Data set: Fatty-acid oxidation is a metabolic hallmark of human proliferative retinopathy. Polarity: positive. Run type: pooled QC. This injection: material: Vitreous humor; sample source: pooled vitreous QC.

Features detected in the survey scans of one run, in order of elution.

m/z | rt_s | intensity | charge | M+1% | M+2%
191.128 | 147 | 1.0e5 | - | - | -
231.072 | 147 | 1.0e5 | - | - | -
165.127 | 148 | 5.0e5 | - | - | -
188.067 | 148 | 2.2e5 | - | - | -
137.132 | 148 | 1.2e5 | - | - | -
183.138 | 148 | 7.8e5 | 1 | 14 | -
230.175 | 148 | 4.6e5 | - | - | -
85.065 | 148 | 2.3e5 | - | - | -
116.107 | 148 | 1.2e5 | - | - | -
207.159 | 149 | 1.6e6 | 1 | 10 | -
73.065 | 149 | 1.1e6 | - | - | -
131.107 | 149 | 5.4e5 | - | - | -
125.090 | 149 | 5.4e5 | - | - | -
218.154 | 149 | 4.4e5 | - | - | -
387.274 | 149 | 2.6e5 | 1 | 23 | -
139.042 | 149 | 2.1e5 | - | - | -
376.269 | 149 | 1.4e5 | - | - | -
369.263 | 149 | 1.3e5 | - | - | -
475.171 | 149 | 1.1e5 | - | - | -
194.154 | 149 | 1.0e5 | - | - | -
345.227 | 149 | 2.6e5 | 1 | 23 | -
203.091 | 149 | 1.2e5 | - | - | -
149.117 | 149 | 1.1e5 | - | - | -
384.077 | 150 | 1.2e6 | - | - | -
85.076 | 150 | 3.9e5 | - | - | -
398.093 | 150 | 2.4e5 | - | - | -
558.094 | 150 | 2.1e5 | - | - | -
156.138 | 150 | 1.8e5 | - | - | -
301.118 | 150 | 1.4e5 | - | - | -
227.212 | 150 | 1.2e5 | - | - | -
223.115 | 151 | 4.6e5 | 1 | 17 | -
186.149 | 151 | 3.0e5 | 1 | 11 | -
366.067 | 151 | 5.8e5 | - | - | -
216.159 | 151 | 2.5e5 | - | - | -
540.083 | 151 | 1.4e5 | - | - | -
174.051 | 151 | 1.1e5 | - | - | -
198.149 | 152 | 1.4e6 | 1 | 10 | -
156.102 | 152 | 1.5e5 | - | - | -
214.084 | 152 | 9.9e4 | - | - | -
242.175 | 153 | 2.1e5 | - | - | -
182.962 | 153 | 1.0e5 | - | - | -
123.080 | 154 | 4.0e5 | - | - | -
204.138 | 154 | 1.2e5 | - | - | -
109.101 | 155 | 1.3e6 | 1 | 9 | -
102.091 | 155 | 3.2e5 | - | - | -
173.117 | 155 | 2.4e5 | - | - | -
163.042 | 155 | 2.2e5 | - | - | -
184.133 | 156 | 3.0e5 | - | - | -
181.053 | 157 | 4.7e5 | 1 | 7 | -
85.076 | 157 | 3.4e5 | - | - | -
217.143 | 157 | 1.7e5 | - | - | -
123.080 | 157 | 3.4e5 | - | - | -
221.003 | 158 | 2.2e5 | - | - | -
215.016 | 158 | 1.4e5 | - | - | -
199.021 | 158 | 4.4e5 | - | - | -
365.105 | 158 | 1.9e5 | - | - | -
389.032 | 159 | 3.7e5 | - | - | -
89.071 | 159 | 1.2e5 | - | - | -
146.980 | 159 | 1.7e5 | - | - | -
172.956 | 159 | 1.1e5 | - | - | -
374.041 | 160 | 7.8e5 | 1 | 18 | -
105.033 | 160 | 4.1e5 | - | - | -
192.050 | 161 | 7.8e5 | 1 | 7 | -
144.982 | 161 | 3.9e5 | - | - | -
193.097 | 161 | 1.1e5 | - | - | -
188.066 | 162 | 7.3e5 | - | - | -
389.012 | 162 | 5.2e5 | 1 | 14 | 8
321.131 | 162 | 4.0e5 | 1 | 17 | -
180.065 | 162 | 3.1e5 | - | - | -
371.022 | 162 | 2.4e5 | - | - | -
361.139 | 162 | 1.2e5 | - | - | -
173.165 | 162 | 1.0e5 | - | - | -
121.028 | 162 | 5.8e5 | 1 | 7 | -
216.196 | 162 | 3.8e5 | 1 | 13 | -
188.128 | 162 | 2.2e5 | - | - | -
170.096 | 162 | 1.4e5 | - | - | -
174.040 | 163 | 3.5e5 | - | - | -
540.083 | 163 | 2.9e5 | - | - | -
388.049 | 163 | 1.8e5 | - | - | -
171.121 | 163 | 1.7e5 | - | - | -
245.174 | 163 | 1.7e5 | - | - | -
547.054 | 163 | 1.6e5 | - | - | -
171.102 | 163 | 1.0e5 | - | - | -
351.056 | 164 | 1.1e6 | 1 | 12 | -
273.168 | 164 | 6.6e5 | 1 | 16 | -
276.999 | 164 | 3.1e5 | - | - | -
196.060 | 164 | 2.0e5 | - | - | -
266.102 | 164 | 1.5e5 | - | - | -
298.274 | 164 | 1.3e5 | - | - | -
204.077 | 164 | 1.1e5 | - | - | -
242.126 | 164 | 1.9e5 | - | - | -
152.107 | 164 | 1.7e5 | - | - | -
170.118 | 165 | 1.7e6 | - | - | -
142.123 | 165 | 3.3e5 | 1 | 10 | -
199.168 | 165 | 1.7e5 | - | - | -
471.379 | 165 | 2.0e5 | 1 | 30 | -
124.112 | 165 | 1.4e5 | - | - | -
147.065 | 165 | 1.3e5 | - | - | -
100.076 | 166 | 1.2e6 | 1 | 6 | -
135.080 | 166 | 9.5e5 | - | - | -
299.149 | 166 | 3.2e5 | 1 | 18 | -
85.028 | 166 | 2.8e5 | - | - | -
159.029 | 166 | 1.3e5 | - | - | -
384.077 | 166 | 9.8e5 | - | - | -
129.018 | 166 | 9.2e5 | 1 | 5 | -
165.076 | 166 | 4.5e5 | - | - | -
255.017 | 166 | 4.2e5 | - | - | -
123.080 | 166 | 2.9e5 | - | - | -
396.114 | 166 | 2.1e5 | - | - | -
437.230 | 166 | 2.0e5 | 1 | 25 | 34
558.094 | 166 | 1.5e5 | - | - | -
111.008 | 166 | 1.3e5 | - | - | -
234.134 | 166 | 9.8e4 | - | - | -
95.013 | 167 | 1.3e6 | 1 | 5 | -
237.006 | 167 | 9.2e5 | 1 | 6 | -
251.185 | 167 | 2.9e5 | - | - | -
129.055 | 167 | 2.8e5 | - | - | -
113.023 | 167 | 2.8e5 | - | - | -
542.099 | 167 | 2.7e5 | - | - | -
410.038 | 167 | 1.2e5 | - | - | -
213.160 | 167 | 1.1e5 | - | - | -
401.290 | 167 | 9.6e4 | - | - | -
184.046 | 167 | 9.6e5 | - | - | -
314.983 | 167 | 1.5e5 | - | - | -
198.076 | 167 | 1.2e5 | - | - | -
167.020 | 167 | 1.0e5 | - | - | -
141.041 | 168 | 1.5e6 | - | - | -
348.056 | 168 | 1.8e5 | - | - | -
383.093 | 168 | 9.6e4 | - | - | -
366.067 | 168 | 1.1e6 | 1 | 14 | -
149.027 | 168 | 1.8e5 | - | - | -
330.045 | 168 | 1.3e5 | - | - | -
156.102 | 169 | 1.9e5 | - | - | -
419.300 | 169 | 2.0e5 | - | - | -
125.071 | 169 | 1.3e5 | - | - | -
179.128 | 169 | 1.0e5 | - | - | -
189.076 | 170 | 1.4e5 | - | - | -
308.043 | 170 | 1.1e5 | - | - | -
193.143 | 171 | 3.7e5 | - | - | -
275.057 | 171 | 1.7e5 | - | - | -
172.072 | 171 | 1.5e5 | - | - | -
366.067 | 171 | 1.3e6 | - | - | -
348.056 | 171 | 1.6e5 | - | - | -
162.066 | 171 | 1.6e5 | - | - | -
247.045 | 172 | 1.2e5 | - | - | -
342.049 | 172 | 1.0e5 | - | - | -
117.091 | 173 | 2.9e5 | - | - | -
127.039 | 173 | 1.1e5 | - | - | -
265.055 | 173 | 3.9e5 | 1 | 10 | -
174.103 | 173 | 1.9e5 | - | - | -
91.039 | 173 | 1.3e5 | - | - | -
245.095 | 173 | 1.1e5 | - | - | -
542.099 | 175 | 1.7e5 | - | - | -
234.097 | 175 | 2.2e5 | - | - | -
207.059 | 175 | 1.4e5 | - | - | -
301.004 | 176 | 3.5e5 | - | - | -
224.026 | 177 | 1.0e5 | - | - | -
197.988 | 177 | 3.9e5 | - | - | -
259.092 | 177 | 2.8e5 | - | - | -
127.050 | 178 | 1.5e6 | - | - | -
340.106 | 178 | 1.0e5 | - | - | -
123.080 | 178 | 1.8e5 | - | - | -
158.118 | 178 | 1.6e5 | - | - | -
152.009 | 178 | 1.5e5 | - | - | -
82.052 | 178 | 1.5e5 | - | - | -
228.983 | 178 | 1.2e5 | - | - | -
181.053 | 179 | 6.2e5 | - | - | -
85.076 | 179 | 2.9e5 | - | - | -
372.129 | 180 | 6.0e5 | - | - | -
199.063 | 180 | 2.8e5 | - | - | -
366.067 | 180 | 8.5e5 | - | - | -
295.048 | 180 | 4.7e5 | - | - | -
384.077 | 180 | 2.9e5 | - | - | -
124.043 | 180 | 1.1e5 | - | - | -
153.003 | 181 | 1.7e5 | - | - | -
191.055 | 182 | 1.8e5 | - | - | -
143.034 | 182 | 1.4e5 | - | - | -
366.067 | 184 | 1.5e6 | - | - | -
384.077 | 184 | 7.4e5 | - | - | -
542.099 | 184 | 5.9e5 | - | - | -
540.083 | 184 | 3.4e5 | - | - | -
200.988 | 184 | 3.2e5 | - | - | -
152.005 | 184 | 2.6e5 | - | - | -
351.056 | 184 | 1.8e5 | - | - | -
348.056 | 184 | 1.3e5 | - | - | -
373.132 | 184 | 1.2e5 | - | - | -
195.032 | 184 | 1.2e5 | - | - | -
277.118 | 184 | 2.7e5 | - | - | -
224.030 | 184 | 1.3e5 | - | - | -
192.032 | 185 | 4.7e5 | - | - | -
120.011 | 186 | 5.4e5 | - | - | -
197.128 | 186 | 3.2e5 | 1 | 10 | -
85.076 | 186 | 4.0e5 | - | - | -
173.044 | 187 | 1.6e5 | - | - | -
142.086 | 187 | 1.1e5 | - | - | -
144.048 | 188 | 1.5e5 | - | - | -
200.092 | 188 | 2.2e5 | - | - | -
184.097 | 188 | 1.9e5 | - | - | -
172.097 | 189 | 1.1e5 | - | - | -
165.112 | 189 | 1.4e5 | - | - | -
114.031 | 189 | 1.3e5 | - | - | -
332.134 | 189 | 9.6e4 | - | - | -
202.107 | 190 | 5.7e5 | - | - | -
211.144 | 190 | 5.5e5 | - | - | -
90.055 | 190 | 1.3e5 | - | - | -
124.087 | 191 | 1.6e6 | - | - | -
123.079 | 191 | 3.8e5 | - | - | -
88.076 | 191 | 3.0e5 | - | - | -
366.067 | 193 | 4.2e5 | - | - | -
156.065 | 193 | 9.5e4 | - | - | -
245.077 | 194 | 1.3e6 | 1 | 8 | -
259.189 | 194 | 6.6e5 | 1 | 13 | -
194.102 | 194 | 1.6e5 | - | - | -
128.071 | 194 | 1.4e5 | - | - | -
133.049 | 195 | 3.2e5 | - | - | -
130.050 | 195 | 3.1e5 | - | - | -
113.037 | 195 | 1.8e5 | - | - | -
113.033 | 195 | 1.4e5 | - | - | -
194.048 | 196 | 4.8e5 | 1 | 7 | -
216.147 | 196 | 1.4e5 | - | - | -
113.036 | 196 | 1.9e5 | - | - | -
144.102 | 196 | 1.7e5 | - | - | -
214.094 | 196 | 1.1e5 | - | - | -
85.076 | 197 | 3.1e5 | - | - | -
88.039 | 197 | 1.7e5 | - | - | -
154.061 | 197 | 1.3e5 | - | - | -
401.253 | 197 | 1.2e5 | - | - | -
391.284 | 198 | 2.5e5 | - | - | -
166.053 | 198 | 1.4e5 | - | - | -
401.290 | 198 | 1.1e5 | - | - | -
174.136 | 198 | 1.9e5 | - | - | -
318.135 | 198 | 1.4e5 | - | - | -
153.003 | 198 | 1.1e5 | - | - | -
128.131 | 198 | 1.0e5 | - | - | -
130.086 | 199 | 3.8e5 | - | - | -
190.107 | 199 | 1.0e5 | - | - | -
150.068 | 200 | 7.1e5 | - | - | -
365.269 | 200 | 9.6e4 | 1 | 26 | -
142.025 | 201 | 2.6e5 | - | - | -
182.069 | 201 | 1.0e5 | - | - | -
99.512 | 202 | 1.2e5 | - | - | -
366.067 | 203 | 6.8e5 | - | - | -
368.082 | 203 | 2.5e5 | - | - | -
384.077 | 203 | 1.8e5 | - | - | -
123.080 | 203 | 1.4e5 | - | - | -
166.086 | 204 | 1.1e5 | - | - | -
111.020 | 204 | 4.8e5 | - | - | -
112.018 | 205 | 1.7e5 | - | - | -
132.102 | 205 | 1.5e5 | - | - | -
140.996 | 206 | 1.5e5 | - | - | -
366.067 | 206 | 7.0e5 | - | - | -
368.082 | 206 | 3.3e5 | - | - | -
384.077 | 206 | 1.2e5 | - | - | -
124.087 | 207 | 1.6e6 | - | - | -
167.056 | 207 | 8.0e5 | - | - | -
275.057 | 207 | 4.8e5 | - | - | -
85.076 | 207 | 3.8e5 | - | - | -
203.036 | 207 | 1.4e5 | - | - | -
292.083 | 207 | 1.3e5 | - | - | -
274.060 | 207 | 1.2e5 | - | - | -
265.108 | 208 | 4.4e5 | 1 | 8 | -
152.065 | 208 | 2.1e5 | - | - | -
370.078 | 208 | 1.8e5 | - | - | -
120.081 | 208 | 9.7e4 | - | - | -
143.959 | 209 | 1.5e5 | - | - | -
159.046 | 209 | 1.5e5 | - | - | -
308.078 | 209 | 1.4e5 | - | - | -
142.086 | 209 | 1.2e5 | - | - | -
321.044 | 209 | 1.1e5 | - | - | -
237.023 | 209 | 1.1e5 | - | - | -
214.084 | 209 | 1.0e5 | - | - | -
369.081 | 209 | 9.7e4 | - | - | -
184.985 | 210 | 5.2e5 | - | - | -
174.957 | 211 | 1.1e5 | - | - | -
139.988 | 211 | 2.7e5 | - | - | -
238.107 | 212 | 4.0e5 | - | - | -
208.064 | 212 | 3.3e5 | 1 | 10 | -
231.067 | 212 | 2.5e5 | - | - | -
254.102 | 212 | 2.4e5 | - | - | -
186.981 | 212 | 2.0e5 | - | - | -
249.078 | 212 | 1.8e5 | - | - | -
192.102 | 212 | 1.6e5 | - | - | -
267.107 | 212 | 1.4e5 | - | - | -
144.065 | 213 | 3.2e5 | - | - | -
651.146 | 213 | 3.2e5 | 1 | 43 | -
272.060 | 213 | 2.0e5 | - | - | -
399.022 | 213 | 1.5e5 | - | - | -
141.983 | 214 | 1.0e5 | - | - | -
366.067 | 214 | 1.5e6 | - | - | -
368.082 | 214 | 1.1e6 | - | - | -
384.077 | 214 | 4.2e5 | - | - | -
542.099 | 214 | 3.0e5 | - | - | -
345.110 | 215 | 4.9e5 | 1 | 17 | -
146.081 | 216 | 4.0e5 | - | - | -
86.060 | 216 | 9.8e5 | - | - | -
116.045 | 216 | 2.3e5 | - | - | -
351.066 | 216 | 1.2e5 | - | - | -
112.076 | 216 | 9.6e4 | - | - | -
159.051 | 217 | 3.1e5 | - | - | -
229.082 | 218 | 5.8e5 | - | - | -
133.049 | 218 | 5.0e5 | - | - | -
114.055 | 218 | 2.8e5 | - | - | -
156.102 | 218 | 1.8e5 | - | - | -
156.077 | 218 | 1.7e5 | - | - | -
344.114 | 218 | 1.4e5 | - | - | -
74.060 | 219 | 8.6e5 | - | - | -
248.096 | 219 | 2.3e5 | 1 | 14 | -
263.076 | 219 | 9.7e4 | - | - | -
616.177 | 221 | 1.2e6 | 1 | 37 | -
208.099 | 221 | 2.0e5 | - | - | -
669.180 | 221 | 1.7e5 | - | - | -
653.142 | 221 | 1.0e5 | 1 | 49 | -
197.128 | 222 | 3.3e5 | - | - | -
323.150 | 222 | 1.9e5 | - | - | -
324.146 | 222 | 7.8e5 | - | - | -
211.071 | 223 | 3.2e5 | - | - | -
330.102 | 224 | 1.2e5 | - | - | -
181.061 | 224 | 1.1e5 | - | - | -
157.061 | 224 | 2.4e5 | - | - | -
137.046 | 225 | 1.1e5 | - | - | -
366.067 | 225 | 6.2e5 | - | - | -
368.082 | 225 | 2.8e5 | - | - | -
307.111 | 226 | 8.8e5 | 1 | 12 | -
482.405 | 226 | 1.6e5 | 1 | 30 | -
129.066 | 227 | 2.1e5 | - | - | -
245.983 | 228 | 1.4e5 | - | - | -
153.041 | 229 | 6.0e5 | 1 | 6 | -
116.071 | 230 | 1.9e5 | - | - | -
366.067 | 230 | 1.6e6 | - | - | -
368.082 | 230 | 8.8e5 | - | - | -
170.081 | 230 | 1.1e5 | - | - | -
296.115 | 231 | 6.2e5 | - | - | -
295.118 | 231 | 1.4e5 | - | - | -
302.071 | 232 | 3.7e5 | - | - | -
347.087 | 232 | 2.7e5 | 1 | 21 | -
262.092 | 232 | 1.1e5 | - | - | -
123.055 | 233 | 1.1e6 | 1 | 6 | -
169.097 | 233 | 2.6e5 | - | - | -
90.055 | 234 | 5.3e5 | - | - | -
97.028 | 234 | 2.5e5 | - | - | -
132.065 | 234 | 2.9e5 | - | - | -
162.076 | 234 | 2.5e5 | - | - | -
540.447 | 235 | 9.8e4 | - | - | -
199.108 | 236 | 6.1e5 | 1 | 9 | -
206.139 | 236 | 5.8e5 | 1 | 9 | -
241.093 | 236 | 4.0e5 | 1 | 11 | 12
144.065 | 236 | 2.4e5 | - | - | -
126.055 | 236 | 1.3e5 | - | - | -
224.066 | 236 | 1.0e5 | - | - | -
183.051 | 237 | 2.0e5 | - | - | -
526.431 | 237 | 1.9e5 | 1 | 30 | -
174.112 | 237 | 1.0e5 | - | - | -
133.086 | 238 | 2.9e5 | - | - | -
199.083 | 238 | 1.1e5 | - | - | -
130.086 | 239 | 3.2e5 | - | - | -
89.060 | 240 | 8.5e5 | - | - | -
173.078 | 240 | 3.0e5 | - | - | -
168.123 | 240 | 2.2e5 | - | - | -
185.128 | 240 | 1.1e5 | - | - | -
162.112 | 240 | 1.1e5 | - | - | -
213.098 | 241 | 3.4e5 | 1 | 9 | -
258.054 | 242 | 1.1e5 | - | - | -
368.082 | 242 | 3.4e5 | - | - | -
348.056 | 242 | 1.6e5 | - | - | -
185.082 | 243 | 8.4e5 | - | - | -
257.955 | 243 | 9.7e4 | - | - | -
134.060 | 243 | 9.9e4 | - | - | -
368.082 | 244 | 4.1e5 | - | - | -
250.093 | 244 | 1.8e5 | - | - | -
151.168 | 245 | 7.6e5 | 1 | 7 | -
111.044 | 245 | 1.7e5 | - | - | -
147.065 | 245 | 1.2e5 | - | - | -
146.063 | 245 | 3.9e5 | - | - | -
288.950 | 245 | 1.2e5 | - | - | -
209.050 | 246 | 9.7e4 | - | - | -
343.094 | 246 | 9.6e4 | - | - | -
341.997 | 246 | 3.1e5 | - | - | -
264.020 | 246 | 9.7e4 | - | - | -
175.071 | 247 | 2.3e5 | - | - | -
349.050 | 247 | 1.5e5 | - | - | -
245.070 | 247 | 1.4e5 | - | - | -
170.970 | 247 | 1.2e5 | - | - | -
206.066 | 247 | 1.1e5 | - | - | -
209.061 | 247 | 1.0e5 | - | - | -
231.088 | 248 | 2.5e5 | 1 | 14 | -
177.077 | 248 | 1.5e5 | - | - | -
366.067 | 249 | 1.4e6 | - | - | -
368.082 | 249 | 5.9e5 | - | - | -
173.081 | 249 | 1.0e5 | - | - | -
86.060 | 249 | 5.5e5 | - | - | -
118.086 | 250 | 4.2e5 | - | - | -
133.061 | 250 | 1.5e5 | - | - | -
584.473 | 250 | 1.2e5 | - | - | -
122.043 | 251 | 2.7e5 | - | - | -
213.052 | 251 | 2.0e5 | - | - | -
147.076 | 251 | 2.0e5 | - | - | -
141.066 | 251 | 9.9e4 | - | - | -
140.053 | 251 | 2.3e5 | - | - | -
209.061 | 251 | 1.2e5 | - | - | -
448.051 | 251 | 1.2e5 | - | - | -
